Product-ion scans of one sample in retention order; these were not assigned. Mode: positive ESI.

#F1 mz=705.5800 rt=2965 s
- Intense [over 30%]: 184.073
- Moderate [10 to 30%]: 185.077	186.078

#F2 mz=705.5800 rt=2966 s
- Intense [over 30%]: 184.021	185.024
- Moderate [10 to 30%]: 186.069	687.599

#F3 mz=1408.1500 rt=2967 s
- Intense [over 30%]: 703.619	704.598	705.594	887.701	888.669
- Moderate [10 to 30%]: 886.651
- Faint [up to 10%]: 718.615

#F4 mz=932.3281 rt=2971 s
- Intense [over 30%]: 287.057	348.328	627.650	914.337
- Moderate [10 to 30%]: 288.013	305.248	498.004	516.291	570.626	625.446	667.640	668.652	672.652	673.869	703.707	715.734	808.716	811.322	845.664	870.958	872.557	874.928

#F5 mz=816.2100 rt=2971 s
- Intense [over 30%]: 183.996	631.622	674.584	675.618	797.776	798.732
- Moderate [10 to 30%]: 355.066	356.101	629.616	630.682	731.540	756.617	757.620
- Faint [up to 10%]: 185.023	280.981	504.037	518.379	546.386	609.590	758.467	780.661	807.500

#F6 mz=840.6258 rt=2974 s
- Intense [over 30%]: 655.627
- Moderate [10 to 30%]: 184.043	782.630
- Faint [up to 10%]: 654.652	781.606	822.715

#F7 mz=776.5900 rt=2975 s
- Intense [over 30%]: 184.034	635.576	758.544
- Moderate [10 to 30%]: 591.585	717.506	718.586	741.128
- Faint [up to 10%]: 371.063	385.375	390.343	392.346	445.206	497.456	498.456	503.258	593.572	636.838	713.663	732.929	759.585

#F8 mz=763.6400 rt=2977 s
- Intense [over 30%]: 183.987	578.521	622.577	745.665
- Moderate [10 to 30%]: 185.007	577.554	704.551
- Faint [up to 10%]: 507.273	525.268	621.543	623.393	624.549	665.626	666.773	703.583	705.702	720.428	721.737	725.668	727.700	733.485	746.771

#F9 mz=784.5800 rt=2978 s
- Intense [over 30%]: 183.980
- Moderate [10 to 30%]: 184.985
- Faint [up to 10%]: 185.974	643.556	725.588	726.594	766.721

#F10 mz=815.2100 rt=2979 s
- Intense [over 30%]: 184.020	629.561	630.575	673.579	674.538	796.691	797.686
- Moderate [10 to 30%]: 207.098	355.034	608.644	628.738	755.688	756.606	783.710
- Faint [up to 10%]: 185.031	544.457	627.747	631.569	754.553	779.761	782.648	798.716

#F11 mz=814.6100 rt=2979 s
- Intense [over 30%]: 629.570	673.548	756.568
- Moderate [10 to 30%]: 183.999	796.635
- Faint [up to 10%]: 544.346	608.599	627.669	628.668	782.716

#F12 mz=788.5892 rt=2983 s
- Intense [over 30%]: 184.039	603.593	647.570
- Faint [up to 10%]: 581.209	729.539	730.547	769.818	770.719

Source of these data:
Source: Mus musculus
Acquired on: LTQ Orbitrap Velos
Preparation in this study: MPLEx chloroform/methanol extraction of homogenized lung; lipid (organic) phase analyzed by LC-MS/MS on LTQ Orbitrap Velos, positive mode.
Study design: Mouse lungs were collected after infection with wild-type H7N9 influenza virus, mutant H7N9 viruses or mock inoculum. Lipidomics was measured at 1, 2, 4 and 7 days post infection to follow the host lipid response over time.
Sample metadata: method: lipidomics LC-MS/MS positive mode, LTQ Orbitrap Velos; time: 4 days; treatment: mock infection (PBS); material: lung
Project: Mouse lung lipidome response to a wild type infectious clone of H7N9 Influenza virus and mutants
